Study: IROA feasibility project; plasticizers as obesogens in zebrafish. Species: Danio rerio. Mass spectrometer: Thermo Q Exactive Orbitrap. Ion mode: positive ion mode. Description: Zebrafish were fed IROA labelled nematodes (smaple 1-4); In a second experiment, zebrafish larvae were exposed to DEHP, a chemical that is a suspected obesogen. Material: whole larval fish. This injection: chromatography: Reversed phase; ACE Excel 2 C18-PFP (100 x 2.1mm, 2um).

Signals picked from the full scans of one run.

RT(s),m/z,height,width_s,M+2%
897,355.280,2.2e5,7,-
897,85.076,6.4e4,1,-
898,151.096,6.4e4,8,-
898,299.257,1.3e5,3,-
898,334.303,5.0e4,7,-
898,88.076,1.1e5,5,-
898,339.290,5.4e4,4,-
899,85.076,7.3e4,1,-
899,261.183,7.0e4,3,-
901,88.076,1.1e5,2,-
902,81.520,5.4e4,5,-
902,111.117,1.5e5,3,-
903,199.169,2.7e5,3,-
903,425.216,5.5e4,2,-
903,403.231,1.2e5,2,-
904,289.273,1.1e5,7,-
904,306.299,9.1e4,7,-
904,311.255,1.2e5,7,-
904,301.215,6.3e4,3,-
905,81.521,4.4e4,2,-
905,85.076,9.8e4,1,-
905,299.257,9.3e4,3,-
905,283.262,4.7e4,8,-
905,255.232,4.4e4,9,-
906,284.330,5.8e4,15,-
907,349.201,2.0e5,3,-
907,371.182,1.7e5,2,-
907,90.526,1.5e5,5,-
907,366.226,8.3e4,3,-
908,85.076,1.0e5,1,-
910,90.977,1.1e5,44,-
911,300.290,1.8e5,3,-
911,253.288,5.0e4,13,-
912,125.096,2.8e5,3,-
912,443.238,1.4e5,3,-
912,279.158,1.3e5,6,-
912,88.076,1.1e5,4,-
912,438.284,9.1e4,3,-
912,143.106,6.6e4,3,-
912,403.247,5.1e4,3,-
914,90.526,1.1e5,6,-
914,221.153,1.1e5,3,-
915,407.278,3.7e5,3,4
916,429.261,2.1e5,3,-
916,149.023,1.9e5,6,-
916,85.076,8.5e4,1,-
917,88.076,1.1e5,7,-
918,90.526,8.6e4,1,-
919,85.076,9.0e4,1,-
919,351.784,8.5e4,32,-
920,702.561,8.8e4,30,-
920,90.526,1.1e5,4,-
921,394.353,5.5e4,4,-
922,351.282,1.9e5,31,-
923,90.526,1.0e5,2,-
924,80.948,7.4e4,142,-
925,119.086,2.3e5,3,-
925,701.555,1.9e5,33,-
925,342.780,1.7e5,34,-
925,90.977,1.1e5,5,-
925,338.342,5.6e4,9,-
926,90.526,9.6e4,1,-
927,221.153,2.1e5,3,-
927,217.159,4.6e4,3,-
927,350.325,7.7e4,3,36
927,85.076,9.0e4,1,-
927,108.055,6.6e4,36,-
927,228.232,4.7e4,4,-
929,279.158,1.2e5,4,-
929,167.034,4.7e4,3,-
930,149.023,1.5e5,4,-
930,90.526,1.0e5,4,-
930,251.047,8.0e4,3,-
930,429.261,6.9e4,3,-
930,407.278,7.0e4,4,-
931,88.076,1.1e5,11,-
931,85.076,8.7e4,1,-
931,90.526,8.5e4,3,-
934,90.977,1.1e5,9,-
934,94.065,5.4e4,154,-
935,90.526,8.9e4,3,-
935,135.080,7.3e4,3,-
935,286.309,4.7e4,5,-
936,371.315,6.5e4,6,-
937,85.076,1.3e5,1,-
937,81.045,1.2e5,1,-
937,311.294,1.1e5,3,-
937,80.948,7.6e4,12,-
938,924.270,4.7e4,23,-
939,88.076,1.1e5,17,-
940,85.076,9.4e4,2,-
940,537.148,9.1e4,3,34
940,568.188,4.4e4,3,42
940,559.132,2.7e5,3,35
940,223.063,1.8e5,3,-
940,519.137,1.4e5,3,42
940,190.071,6.0e4,3,-
940,167.055,5.3e4,3,-
940,149.044,5.0e4,3,-
940,297.080,4.5e4,3,10
941,331.189,9.5e4,3,-
941,85.076,1.1e5,1,-
943,926.272,4.4e4,20,-
943,71.085,4.8e4,2,-
944,84.058,7.2e4,17,-
944,94.065,6.2e4,12,-
945,235.205,6.6e4,4,-
945,389.266,5.7e4,4,-
945,85.101,5.3e4,2,-
945,84.064,3.7e5,130,-
945,437.231,1.4e5,112,-
945,393.200,6.1e4,34,-
945,788.609,5.5e4,90,-
945,808.580,4.8e4,108,-
946,219.175,6.9e4,3,-
946,304.298,1.1e5,4,-
946,84.058,7.6e4,3,-
946,83.080,5.5e4,6,-
946,71.085,1.8e5,4,-
946,256.299,1.7e5,8,-
946,90.526,1.3e5,17,-
946,245.295,8.8e4,7,-
947,80.948,8.9e4,40,-
947,760.582,5.9e4,162,-
947,434.466,4.4e4,1,-
947,786.597,3.2e5,167,-
947,85.101,7.2e4,4,-
948,99.055,1.8e5,3,-
948,81.045,1.4e5,1,-
948,113.071,5.0e4,1,-
948,81.520,4.8e4,5,-
948,452.240,2.0e5,108,-
948,787.602,1.5e5,167,-
948,84.058,5.7e4,1,-
948,356.351,5.3e4,8,-
948,109.522,1.1e5,325,-
949,83.041,4.6e4,3,-
949,90.976,1.3e5,9,-
949,331.284,9.6e4,3,-
949,422.290,1.3e5,3,-
949,646.538,6.0e4,3,-
949,127.111,2.8e5,3,-
949,405.262,1.3e5,3,-
949,109.101,4.6e4,3,-
949,427.243,1.2e5,3,-
949,84.058,6.1e4,2,-
949,85.101,4.9e4,2,-
950,81.520,4.8e4,3,-
950,83.080,4.4e4,6,-
950,85.076,1.5e5,1,-
951,84.058,6.5e4,2,-
952,85.076,1.1e5,1,-
952,393.197,5.9e4,2,-
952,84.058,5.6e4,5,-
953,281.246,4.5e4,10,-
953,370.355,6.0e4,115,-
954,99.531,1.2e5,69,-
955,90.976,1.3e5,5,-
956,90.526,9.0e4,18,-
957,85.076,1.4e5,1,-
957,123.079,6.9e4,1,-
957,74.060,1.8e5,4,-
958,85.076,1.1e5,1,-
958,242.185,5.7e4,2,-
959,85.076,1.3e5,2,-
961,88.076,1.1e5,20,-
961,453.242,7.0e4,102,-
961,95.060,6.3e4,26,-
962,85.076,1.0e5,1,-
963,337.235,3.0e5,4,3
963,332.279,2.3e5,3,-
963,90.976,1.3e5,10,-
963,259.190,5.0e4,4,-
963,85.076,1.2e5,1,-
965,255.231,8.4e4,4,-
965,256.263,2.2e5,3,-
965,313.273,1.8e5,4,-
966,85.076,9.5e4,1,-
966,389.266,8.6e4,3,-
967,85.076,1.4e5,1,-
968,422.291,5.7e4,3,-
969,427.243,5.2e4,3,-
969,127.111,2.8e5,3,-
970,282.279,1.3e5,3,-
973,90.526,8.5e4,10,-
975,88.076,1.1e5,7,-
975,85.076,9.7e4,2,-
978,85.076,8.3e4,1,-
979,627.531,1.4e5,17,-
980,446.339,4.7e4,21,-
981,467.317,3.0e5,21,7
981,628.539,6.5e4,15,-
981,463.361,6.1e4,22,-
981,887.568,5.7e4,14,-
982,85.076,1.1e5,4,-
983,90.977,1.4e5,25,-
983,909.550,4.9e4,17,-
983,462.360,2.2e5,23,-
983,445.334,1.6e5,23,-
984,88.076,1.0e5,2,-
